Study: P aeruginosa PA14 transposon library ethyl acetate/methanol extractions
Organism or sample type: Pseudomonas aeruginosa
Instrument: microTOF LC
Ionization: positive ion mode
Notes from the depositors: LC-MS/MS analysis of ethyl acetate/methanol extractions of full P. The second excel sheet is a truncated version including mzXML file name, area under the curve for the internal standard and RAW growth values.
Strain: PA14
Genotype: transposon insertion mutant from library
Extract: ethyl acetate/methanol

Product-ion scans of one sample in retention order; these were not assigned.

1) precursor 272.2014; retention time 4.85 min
data = [
    (131.0669,13),
    (133.0445,13),
    (145.0521,8),
    (146.8694,9),
    (147.0690,12),
    (159.0688,38),
    (160.0768,12),
    (168.0939,11),
    (170.0332,11),
    (172.0777,26),
    (173.0804,8),
    (175.0652,26),
    (176.0616,13),
    (184.0736,42),
    (185.0810,41),
    (186.0829,24),
    (188.0748,16),
    (189.0727,8),
    (198.0863,16),
    (208.0638,13),
    (243.0450,14),
    (267.9796,8),
    (270.1844,95),
    (272.1981,100)
]

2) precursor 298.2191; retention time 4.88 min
data = [
    (158.0589,2),
    (159.0667,22),
    (160.0738,5),
    (168.0800,5),
    (172.0757,25),
    (173.0766,3),
    (183.0685,3),
    (184.0769,40),
    (185.0836,17),
    (186.0880,9),
    (196.0800,5),
    (198.0892,6),
    (210.0923,5),
    (212.1016,2),
    (296.1974,8),
    (298.2161,100)
]

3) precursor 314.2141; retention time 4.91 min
data = [
    (132.0519,2),
    (146.0604,12),
    (147.0642,4),
    (158.0605,6),
    (159.0671,26),
    (160.0728,5),
    (162.0542,8),
    (163.0582,2),
    (172.0762,8),
    (173.0784,3),
    (174.0523,6),
    (175.0633,25),
    (176.0685,3),
    (183.0640,2),
    (184.0749,12),
    (185.0800,5),
    (186.0603,8),
    (187.0624,3),
    (188.0714,12),
    (189.0771,5),
    (197.0788,2),
    (198.0921,17),
    (199.0919,3),
    (200.1001,4),
    (203.0575,1),
    (212.1071,5),
    (214.0985,2),
    (216.1088,3),
    (240.1419,4),
    (245.1123,2),
    (263.1248,3),
    (296.1964,3),
    (298.2210,3),
    (311.2185,3),
    (312.2280,20),
    (314.2106,100)
]

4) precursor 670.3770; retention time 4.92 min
data = [
    (153.1315,27),
    (169.0451,21),
    (171.1361,15),
    (177.0110,20),
    (179.0645,13),
    (185.0127,27),
    (203.0210,19),
    (207.0195,13),
    (211.1335,21),
    (245.0398,12),
    (257.1049,16),
    (305.1288,18),
    (315.1062,100),
    (317.1250,21),
    (318.1301,15),
    (319.1395,15),
    (329.1203,11),
    (331.1342,17),
    (333.1269,17),
    (357.1810,14),
    (367.0812,18),
    (373.1595,21),
    (381.2587,98),
    (391.1593,44),
    (409.1706,45),
    (415.2426,16),
    (433.2519,13),
    (503.2444,64),
    (504.2500,12),
    (527.3159,30),
    (528.3130,16),
    (537.2170,21),
    (539.3433,11),
    (556.2685,11),
    (556.4558,11),
    (562.3017,19)
]

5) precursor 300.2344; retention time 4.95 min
data = [
    (159.0691,28),
    (160.0726,4),
    (168.0793,2),
    (172.0752,15),
    (173.0827,4),
    (184.0771,19),
    (185.0833,15),
    (186.0900,5),
    (198.0886,2),
    (298.2191,47),
    (300.2337,100)
]

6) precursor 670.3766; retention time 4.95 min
data = [
    (85.0304,16),
    (111.0488,12),
    (153.0427,11),
    (161.0140,22),
    (169.0425,10),
    (171.0611,13),
    (171.1426,12),
    (172.0760,12),
    (185.0196,11),
    (189.1543,10),
    (200.9999,13),
    (211.1372,10),
    (213.0773,12),
    (239.0870,16),
    (245.0271,17),
    (263.0430,17),
    (300.1201,10),
    (305.1306,14),
    (311.0981,12),
    (314.2174,11),
    (315.1035,48),
    (318.1503,13),
    (331.1505,12),
    (337.1510,11),
    (345.1921,13),
    (357.1759,19),
    (373.1484,11),
    (381.2621,100),
    (382.2661,11),
    (410.1135,11),
    (453.1789,14),
    (503.2495,42),
    (527.3192,24),
    (528.3141,11),
    (537.2150,14),
    (561.2805,13)
]

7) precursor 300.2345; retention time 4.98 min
data = [
    (159.0678,23),
    (160.0705,5),
    (168.0804,4),
    (172.0757,22),
    (173.0797,3),
    (175.0576,2),
    (184.0759,27),
    (185.0816,15),
    (186.0888,7),
    (198.0917,4),
    (298.2180,50),
    (300.2329,100)
]

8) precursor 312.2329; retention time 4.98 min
data = [
    (95.0912,7),
    (101.0168,7),
    (105.0732,6),
    (146.0638,30),
    (147.0682,10),
    (154.0679,12),
    (159.0671,47),
    (160.0770,12),
    (172.0771,64),
    (173.0828,15),
    (174.0561,47),
    (175.0618,100),
    (176.0711,9),
    (183.0650,6),
    (184.0746,36),
    (184.1970,7),
    (185.0792,15),
    (186.0806,8),
    (188.0723,59),
    (189.0782,19),
    (198.0896,18),
    (200.1023,10),
    (201.1471,6),
    (202.0842,27),
    (210.0934,16),
    (212.1032,21),
    (216.1027,10),
    (224.1054,11),
    (227.0934,14),
    (229.1369,8),
    (243.1252,8),
    (245.1022,23),
    (263.1193,22),
    (269.0666,7),
    (306.0236,7),
    (310.2170,91)
]

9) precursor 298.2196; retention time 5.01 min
data = [
    (159.0688,21),
    (160.0729,2),
    (168.0820,6),
    (172.0757,16),
    (173.0840,3),
    (184.0766,51),
    (185.0837,22),
    (186.0897,7),
    (198.0901,5),
    (298.2188,100)
]

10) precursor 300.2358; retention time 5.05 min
data = [
    (159.0685,20),
    (160.0736,2),
    (168.0782,1),
    (172.0765,17),
    (173.0813,3),
    (184.0764,8),
    (185.0829,3),
    (186.0900,3),
    (198.0937,1),
    (298.2166,17),
    (300.2333,100)
]

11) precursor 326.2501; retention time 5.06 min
data = [
    (118.0328,2),
    (146.0286,2),
    (159.0694,25),
    (160.0766,8),
    (172.0753,42),
    (173.0817,6),
    (174.0820,2),
    (184.0752,17),
    (185.0818,9),
    (186.0923,7),
    (187.0970,3),
    (190.0291,3),
    (198.0924,20),
    (199.0947,6),
    (212.1047,2),
    (224.0976,3),
    (256.1653,3),
    (324.2325,48),
    (326.2471,100)
]

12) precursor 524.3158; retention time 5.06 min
data = [
    (135.1257,10),
    (153.1218,13),
    (158.9940,9),
    (165.0009,11),
    (169.0455,11),
    (171.1367,11),
    (187.0621,12),
    (189.1515,10),
    (200.9993,13),
    (211.1289,51),
    (245.0264,10),
    (245.1044,11),
    (261.0134,11),
    (263.1081,11),
    (285.0528,12),
    (287.1227,20),
    (299.1043,14),
    (300.2297,11),
    (305.1249,24),
    (306.2345,13),
    (317.1321,19),
    (319.1393,12),
    (330.9872,10),
    (332.1710,11),
    (350.1471,15),
    (357.1854,72),
    (379.1714,11),
    (381.2628,100),
    (382.2682,11),
    (409.2121,15),
    (410.1769,17),
    (415.2365,22),
    (424.2767,11),
    (433.2516,11),
    (437.2143,10),
    (457.1211,10)
]

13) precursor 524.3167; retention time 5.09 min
data = [
    (97.0714,13),
    (115.0742,11),
    (147.0705,13),
    (153.1111,14),
    (155.0129,12),
    (166.0673,13),
    (169.0476,22),
    (182.9852,13),
    (185.0147,12),
    (187.0512,34),
    (189.1606,15),
    (203.0349,19),
    (211.1318,65),
    (221.0270,16),
    (225.1338,12),
    (229.1299,11),
    (245.0352,17),
    (245.1087,29),
    (257.1358,15),
    (263.0449,16),
    (263.1273,20),
    (266.0724,14),
    (286.1736,12),
    (289.0923,12),
    (317.1287,12),
    (331.1456,12),
    (349.1606,15),
    (357.1870,98),
    (365.1546,19),
    (373.2149,17),
    (379.2473,14),
    (381.2601,100),
    (398.2472,15),
    (409.1873,22),
    (416.2414,15),
    (422.5200,11)
]

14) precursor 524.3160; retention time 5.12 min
data = [
    (71.0518,10),
    (85.0329,15),
    (129.0537,10),
    (153.1301,31),
    (154.1334,18),
    (155.0606,10),
    (183.0998,17),
    (185.0802,15),
    (201.0110,16),
    (201.1172,9),
    (205.0320,9),
    (211.1313,81),
    (212.1361,9),
    (221.0285,16),
    (227.0956,17),
    (245.1051,17),
    (251.8485,9),
    (263.0459,26),
    (263.1191,20),
    (269.1082,11),
    (287.1144,23),
    (305.1266,43),
    (317.1267,36),
    (349.1586,16),
    (357.1926,56),
    (373.1641,10),
    (378.3287,10),
    (379.1971,9),
    (381.2601,100),
    (382.2678,10),
    (391.1732,12),
    (409.1740,23),
    (415.2274,16),
    (433.2393,25),
    (480.9047,9),
    (494.2896,10)
]

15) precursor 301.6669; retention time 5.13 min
data = [
    (110.9816,18),
    (133.0594,23),
    (147.0706,27),
    (153.0197,16),
    (158.0833,22),
    (159.0692,74),
    (160.0802,23),
    (161.0705,26),
    (167.0463,21),
    (172.0768,100),
    (173.0891,14),
    (175.0592,51),
    (180.0764,23),
    (184.0757,24),
    (185.0802,25),
    (186.0486,43),
    (187.0887,20),
    (188.0698,19),
    (189.0818,16),
    (199.0705,18),
    (203.1471,23),
    (223.0538,29),
    (226.1296,23),
    (247.1568,23),
    (263.1190,15),
    (299.2233,42)
]

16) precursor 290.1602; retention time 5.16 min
data = [
    (147.0699,5),
    (175.0611,20),
    (188.0717,15),
    (245.1122,5),
    (288.1972,100)
]

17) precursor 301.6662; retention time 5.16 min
data = [
    (107.0488,30),
    (130.0693,22),
    (154.0147,22),
    (159.0652,100),
    (162.0589,27),
    (167.0298,24),
    (172.0728,38),
    (173.0767,24),
    (174.0547,28),
    (175.0604,73),
    (184.0751,28),
    (186.0494,46),
    (188.0785,36),
    (200.0700,21),
    (202.0946,26),
    (207.0540,29),
    (214.8766,21),
    (215.0916,27),
    (219.0923,31),
    (240.2315,24),
    (242.1519,32),
    (245.1067,17),
    (246.1667,33),
    (263.1086,35),
    (286.0766,28),
    (286.1901,17),
    (298.2236,20),
    (299.2210,50)
]

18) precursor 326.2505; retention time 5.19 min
data = [
    (159.0676,12),
    (160.0749,5),
    (172.0759,37),
    (173.0810,6),
    (183.0717,2),
    (184.0759,14),
    (185.0847,6),
    (186.0909,5),
    (198.0926,13),
    (199.0959,4),
    (225.1115,2),
    (324.2321,43),
    (326.2487,100)
]

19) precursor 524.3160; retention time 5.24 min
data = [
    (85.0200,8),
    (110.9697,11),
    (116.9895,7),
    (129.0606,7),
    (135.1109,12),
    (140.9893,10),
    (153.1270,9),
    (154.1381,9),
    (159.0005,8),
    (160.9973,8),
    (161.0620,8),
    (169.0455,7),
    (171.1320,12),
    (177.0048,10),
    (185.0098,11),
    (187.0621,14),
    (195.0170,7),
    (196.0866,7),
    (209.0302,7),
    (211.1295,94),
    (219.0164,9),
    (221.0397,7),
    (227.0790,7),
    (245.0264,11),
    (245.1124,7),
    (306.1814,8),
    (317.1238,10),
    (326.2497,7),
    (331.1379,11),
    (334.1605,9),
    (357.1895,52),
    (381.2617,100),
    (382.2557,9),
    (409.1659,19),
    (416.2537,8),
    (433.2450,15)
]

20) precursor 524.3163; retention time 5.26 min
data = [
    (85.0303,15),
    (150.9999,12),
    (153.1276,23),
    (167.0709,12),
    (169.0457,10),
    (171.1338,22),
    (177.0017,11),
    (179.1196,9),
    (185.0098,12),
    (185.0887,9),
    (196.0869,9),
    (201.0176,10),
    (203.0289,23),
    (203.1015,18),
    (211.1330,62),
    (223.1028,10),
    (245.0367,21),
    (260.1598,9),
    (263.0421,10),
    (263.1182,46),
    (298.2234,9),
    (301.1277,16),
    (305.1246,33),
    (306.1345,10),
    (313.1219,10),
    (317.1203,13),
    (329.1283,9),
    (331.1531,12),
    (349.1464,12),
    (352.1303,12),
    (357.1867,91),
    (381.2634,100),
    (382.2601,12),
    (391.1642,15),
    (415.2464,14),
    (434.2568,9)
]

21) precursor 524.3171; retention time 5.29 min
data = [
    (85.0268,11),
    (153.1252,8),
    (158.9985,15),
    (167.0021,8),
    (185.0124,13),
    (191.0191,10),
    (203.0273,15),
    (209.0805,8),
    (211.1317,58),
    (221.0392,7),
    (227.0958,27),
    (245.1070,18),
    (263.0442,26),
    (263.1163,24),
    (264.0502,8),
    (264.1227,8),
    (287.1212,15),
    (288.1208,7),
    (289.1270,9),
    (290.1516,9),
    (305.1249,19),
    (313.1423,10),
    (317.1309,15),
    (318.1437,8),
    (329.1345,7),
    (331.1452,8),
    (347.1247,8),
    (357.1892,50),
    (358.1846,7),
    (381.2580,100),
    (382.2733,7),
    (391.1644,12),
    (397.2249,10),
    (409.1751,18),
    (415.2378,20),
    (433.2448,10)
]

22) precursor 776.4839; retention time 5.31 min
data = [
    (71.0505,15),
    (85.0295,18),
    (111.0487,14),
    (111.0940,9),
    (129.0587,13),
    (158.9981,17),
    (173.0135,10),
    (191.0275,12),
    (245.0374,29),
    (245.1014,14),
    (263.0483,12),
    (269.1074,10),
    (280.9037,9),
    (281.1388,11),
    (283.1194,9),
    (287.1140,24),
    (300.0977,12),
    (305.1214,17),
    (313.1301,15),
    (317.1415,23),
    (323.1377,9),
    (329.1289,12),
    (349.1455,14),
    (378.2748,13),
    (378.7625,10),
    (380.2526,9),
    (391.1821,23),
    (415.2356,26),
    (433.2546,18),
    (451.2874,16),
    (451.7779,21),
    (543.2913,59),
    (544.2954,22),
    (545.2854,9),
    (561.2928,100),
    (562.2996,36)
]

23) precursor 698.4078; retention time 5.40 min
data = [
    (83.0496,13),
    (85.0302,44),
    (111.0451,15),
    (146.9931,15),
    (153.1272,20),
    (169.0486,12),
    (171.0700,15),
    (172.0756,15),
    (173.0133,12),
    (177.0076,17),
    (181.1596,13),
    (185.0091,15),
    (187.0626,12),
    (197.0788,14),
    (207.0125,12),
    (245.0344,34),
    (257.0301,16),
    (257.1059,27),
    (263.0498,31),
    (315.1038,95),
    (329.1388,13),
    (333.1197,26),
    (351.1738,13),
    (355.1307,16),
    (357.1888,19),
    (371.7242,14),
    (409.1728,26),
    (409.2937,100),
    (419.1938,15),
    (503.2426,27),
    (531.2805,17),
    (537.2213,30),
    (538.2288,15),
    (555.3513,27),
    (571.3026,21),
    (589.3250,19)
]

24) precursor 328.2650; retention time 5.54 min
data = [
    (70.9940,4),
    (88.0480,4),
    (97.9903,4),
    (117.0792,3),
    (144.0483,3),
    (159.0682,24),
    (160.0725,3),
    (161.0055,3),
    (172.0760,3),
    (177.0412,3),
    (184.0730,13),
    (185.0771,8),
    (188.0661,3),
    (191.0292,5),
    (199.1035,3),
    (201.0482,3),
    (204.0654,3),
    (205.0353,4),
    (209.0764,4),
    (220.9451,3),
    (221.1062,3),
    (227.0870,4),
    (232.1693,4),
    (235.0921,6),
    (237.1194,3),
    (242.1615,3),
    (245.1014,3),
    (246.1053,3),
    (253.1141,6),
    (273.1361,4),
    (274.1396,3),
    (287.1122,7),
    (298.0802,3),
    (314.1377,3),
    (326.2471,39),
    (328.2615,100)
]

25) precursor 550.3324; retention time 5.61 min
data = [
    (85.0303,30),
    (98.9761,13),
    (116.9897,11),
    (135.1202,17),
    (153.1282,27),
    (158.9956,24),
    (179.0258,14),
    (185.0170,24),
    (185.1669,11),
    (186.9230,11),
    (187.0600,15),
    (204.0201,11),
    (211.1307,65),
    (221.1092,16),
    (227.0026,12),
    (227.0990,13),
    (245.0368,20),
    (253.1120,24),
    (263.0492,35),
    (271.1190,28),
    (287.1227,12),
    (288.1342,12),
    (289.1245,17),
    (298.2016,12),
    (305.1279,14),
    (313.1268,20),
    (316.2088,12),
    (317.1186,24),
    (328.9962,13),
    (331.1532,15),
    (333.1566,19),
    (357.1870,59),
    (391.1623,14),
    (399.2470,13),
    (407.2784,100),
    (409.1803,40)
]

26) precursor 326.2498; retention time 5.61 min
data = [
    (110.9883,5),
    (141.0275,5),
    (146.0546,5),
    (146.9933,9),
    (151.0235,5),
    (158.0592,5),
    (159.0042,7),
    (159.0669,24),
    (168.0773,16),
    (172.0757,38),
    (173.0852,8),
    (184.0750,32),
    (185.0811,20),
    (186.0879,13),
    (189.0466,9),
    (203.0349,7),
    (203.0638,8),
    (203.0942,15),
    (211.0982,6),
    (221.1006,17),
    (227.0672,7),
    (229.0721,7),
    (235.1060,10),
    (237.1099,6),
    (242.1519,6),
    (245.0992,9),
    (253.1140,13),
    (254.1193,8),
    (263.1086,7),
    (271.1255,21),
    (272.1227,6),
    (273.1340,9),
    (289.1309,9),
    (290.1337,7),
    (305.1259,5),
    (326.2477,100)
]

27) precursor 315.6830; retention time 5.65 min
data = [
    (121.0994,48),
    (174.0533,61),
    (175.0584,100),
    (176.0732,61),
    (186.0572,68),
    (188.0739,41),
    (189.0640,38),
    (203.1015,27),
    (214.0923,25),
    (256.1248,28),
    (281.0745,28),
    (296.3450,27),
    (313.3587,37)
]

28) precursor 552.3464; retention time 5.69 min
data = [
    (93.0756,15),
    (97.1027,16),
    (102.0933,15),
    (153.1259,19),
    (169.0456,25),
    (171.1320,43),
    (175.1241,22),
    (179.0256,15),
    (187.0535,17),
    (191.0234,17),
    (199.1691,15),
    (203.0923,24),
    (207.9719,16),
    (211.1321,31),
    (237.1096,19),
    (239.1685,26),
    (249.1418,25),
    (260.1699,30),
    (270.0915,19),
    (293.1703,17),
    (300.1084,18),
    (305.1314,20),
    (306.1231,20),
    (331.1497,18),
    (339.9767,19),
    (340.3340,20),
    (346.0682,19),
    (357.1891,100),
    (373.1388,24),
    (385.2207,36),
    (391.1629,15),
    (409.2964,78),
    (423.2404,15),
    (428.9771,15),
    (437.2184,33),
    (535.3463,36)
]

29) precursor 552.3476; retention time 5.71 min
data = [
    (87.0460,26),
    (97.1026,20),
    (123.1135,18),
    (153.1283,37),
    (174.0795,25),
    (175.0817,19),
    (181.1545,37),
    (182.1604,22),
    (185.0103,23),
    (189.1338,19),
    (211.1320,60),
    (212.1256,20),
    (227.0981,19),
    (237.1486,20),
    (239.1579,30),
    (251.0796,19),
    (255.1257,34),
    (260.7765,21),
    (263.0365,31),
    (284.7035,19),
    (286.1621,18),
    (305.0197,19),
    (305.1247,33),
    (340.3208,18),
    (341.1527,18),
    (357.1942,100),
    (358.2004,31),
    (385.2224,52),
    (409.1786,32),
    (409.2885,75),
    (419.1846,18),
    (437.2141,19),
    (443.2781,24),
    (461.2820,25),
    (482.8062,22),
    (550.6152,26)
]

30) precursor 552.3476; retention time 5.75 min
data = [
    (108.8832,9),
    (110.9748,11),
    (112.9915,10),
    (129.0463,11),
    (135.1185,19),
    (169.0457,9),
    (171.1489,12),
    (181.1642,10),
    (185.0801,11),
    (199.1696,14),
    (203.0925,10),
    (211.1278,41),
    (221.1064,12),
    (231.1143,10),
    (236.1098,12),
    (245.1082,10),
    (255.0549,14),
    (275.1116,10),
    (281.0426,9),
    (291.1493,10),
    (296.2088,10),
    (297.1331,12),
    (305.1205,9),
    (315.1442,17),
    (331.1501,15),
    (333.1598,13),
    (334.2892,10),
    (340.3185,13),
    (348.1507,11),
    (357.1889,54),
    (373.1515,9),
    (385.2140,20),
    (409.2928,100),
    (410.3067,10),
    (443.2749,20),
    (452.4052,12)
]

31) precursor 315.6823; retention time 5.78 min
data = [
    (109.1096,37),
    (113.9626,41),
    (115.0402,63),
    (120.0778,42),
    (138.0986,62),
    (146.0553,56),
    (147.0708,55),
    (149.0952,39),
    (162.0672,32),
    (170.0952,28),
    (172.0760,44),
    (174.0549,45),
    (175.0624,100),
    (176.0536,38),
    (186.0553,82),
    (187.0628,27),
    (188.0664,75),
    (189.0645,37),
    (190.0825,32),
    (200.0757,34),
    (202.0819,23),
    (227.0990,44),
    (232.0922,38),
    (253.0945,34),
    (261.1379,30),
    (263.0883,46),
    (267.9282,34),
    (272.2019,27),
    (296.3113,32),
    (297.3497,32),
    (299.2265,30),
    (313.3707,94)
]

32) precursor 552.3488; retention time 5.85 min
data = [
    (98.9706,13),
    (109.1026,11),
    (128.9769,12),
    (153.1257,20),
    (158.9979,15),
    (163.1429,12),
    (173.0132,12),
    (181.1602,12),
    (182.9959,10),
    (185.0127,21),
    (187.0584,13),
    (199.1600,22),
    (211.1333,64),
    (221.0939,9),
    (239.0371,10),
    (239.1590,14),
    (245.1085,11),
    (256.1245,10),
    (281.1342,12),
    (291.1483,18),
    (297.1343,14),
    (309.1639,16),
    (313.1441,11),
    (315.1568,10),
    (317.1239,12),
    (323.1372,17),
    (324.1233,9),
    (329.1346,13),
    (357.1920,65),
    (385.2287,22),
    (409.1756,34),
    (409.2917,100),
    (410.2893,14),
    (425.2536,20),
    (443.2671,10),
    (550.6336,15)
]

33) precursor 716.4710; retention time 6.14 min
data = [
    (81.0692,7),
    (95.0846,5),
    (111.0820,6),
    (121.1202,4),
    (149.1334,8),
    (239.2340,9),
    (242.1214,5),
    (248.2394,7),
    (265.2580,7),
    (266.2603,6),
    (282.2772,8),
    (288.1927,6),
    (309.1748,7),
    (313.2835,6),
    (339.2891,5),
    (359.2383,5),
    (362.1635,4),
    (393.1870,5),
    (441.3151,6),
    (443.3125,5),
    (452.0517,7),
    (527.1261,4),
    (556.4099,5),
    (565.7404,5),
    (571.4095,5),
    (573.4683,7),
    (575.5002,7),
    (577.5166,100),
    (578.5017,20),
    (702.4683,7),
    (709.7513,5),
    (716.4699,24)
]

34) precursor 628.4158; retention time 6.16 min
data = [
    (89.0675,6),
    (90.0688,6),
    (99.0467,8),
    (133.0886,7),
    (215.1192,7),
    (219.1202,10),
    (297.3211,5),
    (325.2719,5),
    (352.2017,6),
    (413.2810,7),
    (427.2360,6),
    (460.3294,8),
    (484.6570,8),
    (485.3449,5),
    (497.2626,13),
    (519.2393,6),
    (565.3772,5),
    (568.3364,5),
    (577.3831,9),
    (628.4133,100)
]

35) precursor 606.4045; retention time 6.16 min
data = [
    (155.1000,9),
    (178.1567,9),
    (184.0926,8),
    (251.0899,9),
    (289.9704,7),
    (300.0421,11),
    (334.2072,8),
    (357.1473,7),
    (370.0301,13),
    (379.2855,5),
    (380.7245,7),
    (385.0524,9),
    (399.2339,8),
    (421.2455,16),
    (428.3566,11),
    (441.4495,7),
    (457.3665,7),
    (499.3606,9),
    (513.1858,9),
    (517.4253,7),
    (519.2393,8),
    (603.4087,18),
    (603.8860,15),
    (604.8732,11),
    (606.4000,100)
]

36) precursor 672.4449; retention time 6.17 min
data = [
    (102.0697,9),
    (134.0905,6),
    (163.1151,5),
    (177.1033,6),
    (199.1241,9),
    (211.0811,5),
    (237.2273,6),
    (248.0690,5),
    (272.2010,5),
    (284.2892,5),
    (302.1546,7),
    (324.1922,6),
    (341.2589,5),
    (365.1540,5),
    (375.2101,7),
    (376.0130,9),
    (415.1361,5),
    (480.2469,5),
    (481.3371,5),
    (643.8251,5),
    (669.3840,5),
    (672.4362,100)
]

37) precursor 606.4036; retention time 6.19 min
data = [
    (89.0676,4),
    (144.0635,4),
    (185.0105,9),
    (216.9649,4),
    (252.0908,5),
    (283.2371,6),
    (310.9148,3),
    (317.2066,4),
    (320.2563,4),
    (360.2983,6),
    (372.2281,4),
    (399.2521,7),
    (437.3077,4),
    (445.1670,6),
    (458.4987,5),
    (461.3283,4),
    (511.4114,4),
    (567.4707,4),
    (603.4133,3),
    (603.8861,14),
    (606.3979,100)
]

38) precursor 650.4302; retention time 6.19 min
data = [
    (89.0615,56),
    (177.1118,59),
    (188.1098,49),
    (218.1024,52),
    (243.1245,48),
    (265.2631,33),
    (268.2404,38),
    (289.1570,38),
    (291.1982,63),
    (360.2378,44),
    (377.2048,68),
    (391.7605,49),
    (429.2674,41),
    (465.1146,60),
    (471.3212,30),
    (474.0789,38),
    (477.0953,32),
    (543.2136,49),
    (567.3037,38),
    (581.2339,57),
    (597.8083,41),
    (647.3995,100),
    (648.4103,52)
]

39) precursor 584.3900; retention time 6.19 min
data = [
    (146.0903,8),
    (167.1613,8),
    (175.0903,9),
    (177.1033,7),
    (234.1157,9),
    (237.1488,5),
    (238.1707,8),
    (239.1614,8),
    (251.1707,8),
    (265.0348,6),
    (270.1962,6),
    (272.2010,6),
    (311.2930,20),
    (312.3100,5),
    (329.7360,9),
    (344.1144,5),
    (368.3481,60),
    (369.3611,19),
    (374.3217,6),
    (385.2025,7),
    (394.3637,5),
    (395.1996,7),
    (427.3151,7),
    (435.3106,12),
    (436.3094,5),
    (436.6548,6),
    (439.2212,6),
    (439.3495,6),
    (445.2477,6),
    (459.3172,8),
    (480.2191,5),
    (522.2794,5),
    (563.3482,14),
    (581.3643,33),
    (581.8795,15),
    (584.3892,100)
]

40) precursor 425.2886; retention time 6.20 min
data = [
    (109.1026,11),
    (161.1349,11),
    (191.0762,10),
    (209.9528,12),
    (225.0665,12),
    (288.9944,10),
    (299.1595,12),
    (307.8876,8),
    (309.2873,10),
    (311.0160,12),
    (327.2407,8),
    (331.2259,14),
    (332.2060,8),
    (333.9859,11),
    (337.2086,8),
    (375.9019,10),
    (380.1775,10),
    (392.9852,13),
    (422.8863,19),
    (425.2866,100)
]
